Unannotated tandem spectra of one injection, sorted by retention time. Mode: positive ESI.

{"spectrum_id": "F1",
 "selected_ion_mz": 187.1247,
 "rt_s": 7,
 "mz": [187.124, 187.128, 88.025, 127.955, 145.091, 145.921],
 "abundance": [100, 72, 9, 9, 9, 9]}

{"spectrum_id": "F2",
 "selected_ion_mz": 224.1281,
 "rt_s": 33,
 "mz": [224.132, 224.126, 207.159, 165.055, 207.155, 207.165, 89.064, 154.091, 207.149],
 "abundance": [100, 77, 45, 22, 22, 16, 11, 11, 11]}

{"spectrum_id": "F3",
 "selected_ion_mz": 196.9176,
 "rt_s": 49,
 "mz": [196.916, 155.079, 152.929, 155.082, 113.033, 137.900, 155.116, 179.105],
 "abundance": [100, 27, 18, 14, 9, 9, 9, 9]}

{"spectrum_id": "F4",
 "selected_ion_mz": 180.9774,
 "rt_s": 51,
 "mz": [180.977, 140.002, 98.976, 122.986, 98.970],
 "abundance": [100, 65, 35, 12, 8]}

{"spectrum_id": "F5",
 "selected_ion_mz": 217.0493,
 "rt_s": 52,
 "mz": [158.010, 158.017, 217.048, 98.971, 111.117, 175.988],
 "abundance": [100, 40, 40, 13, 13, 13]}

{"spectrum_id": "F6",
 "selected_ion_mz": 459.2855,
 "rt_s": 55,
 "mz": [459.282, 459.288, 59.061, 59.076, 301.145, 58.891, 250.856, 370.943],
 "abundance": [100, 91, 73, 27, 18, 9, 9, 9]}

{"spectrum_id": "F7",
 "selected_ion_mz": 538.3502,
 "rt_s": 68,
 "mz": [538.356, 521.134, 521.125, 521.147, 281.054, 283.042, 283.059, 505.094],
 "abundance": [100, 86, 44, 44, 28, 28, 28, 28]}

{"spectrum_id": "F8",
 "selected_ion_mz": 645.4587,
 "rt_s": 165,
 "mz": [645.455, 645.466, 585.373, 614.509, 82.948],
 "abundance": [100, 67, 8, 8, 4]}

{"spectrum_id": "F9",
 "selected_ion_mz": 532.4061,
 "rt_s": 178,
 "mz": [532.413, 532.403, 59.068],
 "abundance": [100, 75, 4]}

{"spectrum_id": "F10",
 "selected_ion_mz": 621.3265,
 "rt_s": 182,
 "mz": [621.330, 621.319, 612.294, 619.370, 561.313, 88.114, 104.107, 458.204, 505.274, 519.815, 523.348, 544.341, 559.938, 560.299, 561.062],
 "abundance": [100, 97, 7, 7, 6, 3, 3, 3, 3, 3, 3, 3, 3, 3, 3]}

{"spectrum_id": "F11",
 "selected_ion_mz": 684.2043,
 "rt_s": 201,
 "mz": [684.203, 684.211, 88.115, 105.108, 506.359, 562.268, 569.400, 577.850, 577.921, 578.091, 580.114],
 "abundance": [100, 78, 5, 5, 5, 5, 5, 5, 5, 5, 5]}

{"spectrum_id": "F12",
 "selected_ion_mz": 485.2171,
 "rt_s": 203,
 "mz": [485.218, 485.209, 485.231, 485.358, 485.352, 485.203, 485.339, 485.371, 485.377, 485.262, 485.302, 485.143, 485.181, 485.249, 485.255, 485.405, 485.514, 485.548],
 "abundance": [100, 36, 32, 32, 27, 23, 18, 18, 18, 14, 14, 9, 9, 9, 9, 9, 4, 4]}

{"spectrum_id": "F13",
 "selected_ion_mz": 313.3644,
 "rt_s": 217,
 "mz": [313.362, 296.269, 58.066],
 "abundance": [100, 6, 3]}

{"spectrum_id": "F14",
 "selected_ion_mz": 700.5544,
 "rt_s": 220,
 "mz": [700.560, 700.552, 659.284, 683.515],
 "abundance": [100, 96, 7, 7]}

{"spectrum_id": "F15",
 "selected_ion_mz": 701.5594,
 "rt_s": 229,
 "mz": [701.552, 684.403, 684.528, 660.286, 699.383, 177.109],
 "abundance": [100, 15, 15, 10, 10, 5]}

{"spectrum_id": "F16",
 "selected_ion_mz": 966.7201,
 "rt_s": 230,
 "mz": [966.714, 966.723, 966.732, 604.215, 944.466, 946.755, 957.568, 957.620],
 "abundance": [100, 87, 87, 6, 6, 6, 6, 6]}

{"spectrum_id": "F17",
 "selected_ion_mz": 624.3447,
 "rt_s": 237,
 "mz": [624.341, 624.352, 562.318, 562.305],
 "abundance": [100, 100, 65, 21]}

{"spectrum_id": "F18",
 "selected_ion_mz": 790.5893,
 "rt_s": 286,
 "mz": [790.599, 790.583, 564.438, 572.435, 726.861, 728.394, 728.741, 728.924, 729.408],
 "abundance": [100, 45, 5, 5, 5, 5, 5, 5, 5]}

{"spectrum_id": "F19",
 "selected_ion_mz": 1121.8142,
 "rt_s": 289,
 "mz": [1121.819, 1121.810, 1121.801, 252.162, 861.642, 1007.869, 1015.896, 1016.793, 1017.964, 1018.064, 1019.899, 1020.323, 1029.043, 1029.859, 1030.739, 1101.891],
 "abundance": [100, 48, 47, 5, 5, 5, 5, 5, 5, 5, 5, 5, 5, 5, 5, 5]}

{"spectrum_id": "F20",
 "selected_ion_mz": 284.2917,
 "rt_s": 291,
 "mz": [284.291, 239.153, 85.069],
 "abundance": [100, 9, 4]}

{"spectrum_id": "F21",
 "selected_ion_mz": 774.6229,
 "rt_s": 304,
 "mz": [774.618, 774.633, 472.327, 493.868, 669.835, 670.823, 670.882, 686.943, 690.314, 697.911, 712.793],
 "abundance": [100, 66, 5, 5, 5, 5, 5, 5, 5, 5, 5]}

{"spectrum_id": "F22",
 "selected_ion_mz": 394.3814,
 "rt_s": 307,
 "mz": [394.378, 59.062, 59.067, 377.325, 377.319, 377.330, 133.083, 150.032, 195.124],
 "abundance": [100, 41, 38, 19, 13, 13, 10, 6, 6]}

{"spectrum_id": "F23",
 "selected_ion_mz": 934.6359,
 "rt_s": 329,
 "mz": [934.629, 934.646, 749.424, 392.455],
 "abundance": [100, 59, 7, 3]}

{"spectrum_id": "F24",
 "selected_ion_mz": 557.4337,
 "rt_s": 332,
 "mz": [557.428, 557.441, 557.435, 497.218, 221.133, 59.067],
 "abundance": [100, 99, 81, 14, 9, 4]}

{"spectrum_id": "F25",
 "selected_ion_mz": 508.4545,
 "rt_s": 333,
 "mz": [508.459, 491.432, 491.438, 491.419, 491.448, 491.413, 499.856],
 "abundance": [100, 54, 44, 34, 34, 29, 10]}

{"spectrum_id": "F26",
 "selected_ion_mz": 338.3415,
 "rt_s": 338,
 "mz": [338.339, 338.344, 321.310, 303.297, 321.305, 59.066, 59.061],
 "abundance": [100, 97, 12, 10, 10, 7, 5]}

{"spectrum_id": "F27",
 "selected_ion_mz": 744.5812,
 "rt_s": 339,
 "mz": [744.585, 313.312, 402.299, 680.777, 683.010],
 "abundance": [100, 4, 4, 4, 4]}

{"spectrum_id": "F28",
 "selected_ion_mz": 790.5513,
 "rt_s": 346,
 "mz": [790.545, 790.557, 772.537, 756.540, 773.547, 184.075],
 "abundance": [100, 90, 14, 11, 11, 3]}

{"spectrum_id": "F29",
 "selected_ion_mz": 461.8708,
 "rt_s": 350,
 "mz": [445.117, 445.129, 445.111, 445.105, 429.081, 429.096, 445.099, 453.355, 461.872, 341.004],
 "abundance": [100, 100, 78, 71, 43, 22, 22, 22, 22, 14]}

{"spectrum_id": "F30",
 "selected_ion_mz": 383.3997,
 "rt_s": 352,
 "mz": [383.396, 383.401, 301.141, 301.136, 59.060],
 "abundance": [100, 67, 19, 13, 3]}

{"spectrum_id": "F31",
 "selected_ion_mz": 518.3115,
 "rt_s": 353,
 "mz": [518.307, 518.313, 360.324, 360.313, 360.332, 180.979, 59.068],
 "abundance": [100, 96, 36, 20, 16, 8, 4]}

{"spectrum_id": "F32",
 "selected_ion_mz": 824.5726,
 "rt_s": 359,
 "mz": [824.567, 824.576, 824.584, 806.556, 806.564, 806.572, 806.540, 487.227],
 "abundance": [100, 90, 70, 30, 25, 25, 20, 10]}

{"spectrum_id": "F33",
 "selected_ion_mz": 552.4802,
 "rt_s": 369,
 "mz": [552.482, 552.475, 535.443, 535.449, 59.063],
 "abundance": [100, 69, 19, 11, 4]}

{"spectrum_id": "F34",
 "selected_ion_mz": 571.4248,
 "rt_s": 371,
 "mz": [571.426, 571.419, 562.906, 562.916, 527.216, 177.113],
 "abundance": [100, 80, 20, 20, 13, 7]}

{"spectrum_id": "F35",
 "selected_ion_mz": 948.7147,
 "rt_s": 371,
 "mz": [948.727, 948.713, 198.051, 324.895, 529.318, 538.891, 821.595, 826.800, 844.456, 847.402, 854.504, 870.145, 886.829, 886.905, 887.279],
 "abundance": [100, 99, 5, 5, 5, 5, 5, 5, 5, 5, 5, 5, 5, 5, 5]}

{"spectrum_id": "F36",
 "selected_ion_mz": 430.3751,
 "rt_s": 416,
 "mz": [430.381, 430.369, 59.063, 71.097, 88.116, 177.086, 326.973, 342.024, 345.897, 346.147, 348.134, 368.870, 372.886, 384.353, 385.928],
 "abundance": [100, 64, 4, 4, 4, 4, 4, 4, 4, 4, 4, 4, 4, 4, 4]}

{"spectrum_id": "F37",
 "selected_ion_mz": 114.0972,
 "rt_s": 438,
 "mz": [114.096, 57.942, 59.066, 68.049, 69.072, 72.044, 72.052, 79.054, 96.079, 96.086, 97.069, 97.083],
 "abundance": [100, 6, 6, 6, 6, 6, 6, 6, 6, 6, 6, 6]}

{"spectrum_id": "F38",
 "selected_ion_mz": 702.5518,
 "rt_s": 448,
 "mz": [702.545, 702.560, 184.075, 685.513, 183.206, 609.153, 632.158],
 "abundance": [100, 100, 9, 9, 5, 5, 5]}

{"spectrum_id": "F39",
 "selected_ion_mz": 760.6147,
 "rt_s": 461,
 "mz": [702.546, 702.561, 702.553, 760.622, 702.568, 760.607, 702.587, 702.576, 760.615, 702.535],
 "abundance": [100, 57, 52, 45, 43, 40, 37, 35, 34, 26]}

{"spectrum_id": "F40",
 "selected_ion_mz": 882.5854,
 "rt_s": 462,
 "mz": [882.592, 882.562, 882.575, 882.508, 882.583, 882.604, 882.621, 882.546, 882.554, 882.533, 882.521, 882.474, 882.487, 882.634, 882.646, 883.016, 882.395, 882.663, 882.861],
 "abundance": [100, 88, 70, 59, 57, 52, 51, 51, 48, 41, 31, 22, 22, 19, 14, 14, 9, 9, 4]}

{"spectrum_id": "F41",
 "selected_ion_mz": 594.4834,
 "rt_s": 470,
 "mz": [594.477, 594.484, 104.104],
 "abundance": [100, 90, 3]}

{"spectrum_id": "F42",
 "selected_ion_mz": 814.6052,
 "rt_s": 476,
 "mz": [814.616, 814.604, 756.543, 756.563, 756.575, 756.536, 756.594, 756.516],
 "abundance": [100, 85, 76, 66, 51, 36, 18, 14]}

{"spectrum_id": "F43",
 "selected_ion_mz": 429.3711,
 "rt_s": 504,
 "mz": [429.370, 59.062, 165.094, 59.069],
 "abundance": [100, 10, 10, 7]}

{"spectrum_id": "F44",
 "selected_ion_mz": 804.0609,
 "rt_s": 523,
 "mz": [746.566, 745.536, 804.057, 184.074],
 "abundance": [100, 49, 49, 24]}

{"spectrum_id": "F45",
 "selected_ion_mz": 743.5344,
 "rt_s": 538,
 "mz": [743.544, 743.529, 743.536, 703.585, 725.554, 726.560, 505.303],
 "abundance": [100, 67, 67, 13, 13, 13, 6]}

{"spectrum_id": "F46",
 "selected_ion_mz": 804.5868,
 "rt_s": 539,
 "mz": [804.578, 804.594, 703.590, 742.487, 766.572],
 "abundance": [100, 71, 39, 30, 30]}

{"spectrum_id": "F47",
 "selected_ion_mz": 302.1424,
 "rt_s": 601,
 "mz": [302.145, 163.077, 285.172, 285.224, 59.060],
 "abundance": [100, 7, 7, 7, 3]}

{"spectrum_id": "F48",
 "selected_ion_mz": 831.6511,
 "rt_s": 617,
 "mz": [831.644, 831.656, 773.589, 773.608, 773.597, 773.573, 773.557],
 "abundance": [100, 95, 72, 66, 60, 44, 33]}

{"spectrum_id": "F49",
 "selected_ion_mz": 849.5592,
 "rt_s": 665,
 "mz": [849.550, 849.566, 762.602, 762.551, 789.492],
 "abundance": [100, 61, 13, 8, 8]}

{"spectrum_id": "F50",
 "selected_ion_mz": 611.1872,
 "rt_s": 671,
 "mz": [611.179, 611.190, 356.074, 88.119],
 "abundance": [100, 99, 14, 7]}

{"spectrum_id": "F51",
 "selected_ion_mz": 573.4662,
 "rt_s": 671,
 "mz": [573.470, 573.460, 59.062, 105.069, 345.004, 480.806, 512.804],
 "abundance": [100, 61, 19, 3, 3, 3, 3]}

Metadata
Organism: Homo sapiens
Preparation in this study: Plasma lipid extraction; UPLC (ACQUITY H-Class) coupled to TripleTOF 5600 mass spectrometer.
Material: plasma
Title: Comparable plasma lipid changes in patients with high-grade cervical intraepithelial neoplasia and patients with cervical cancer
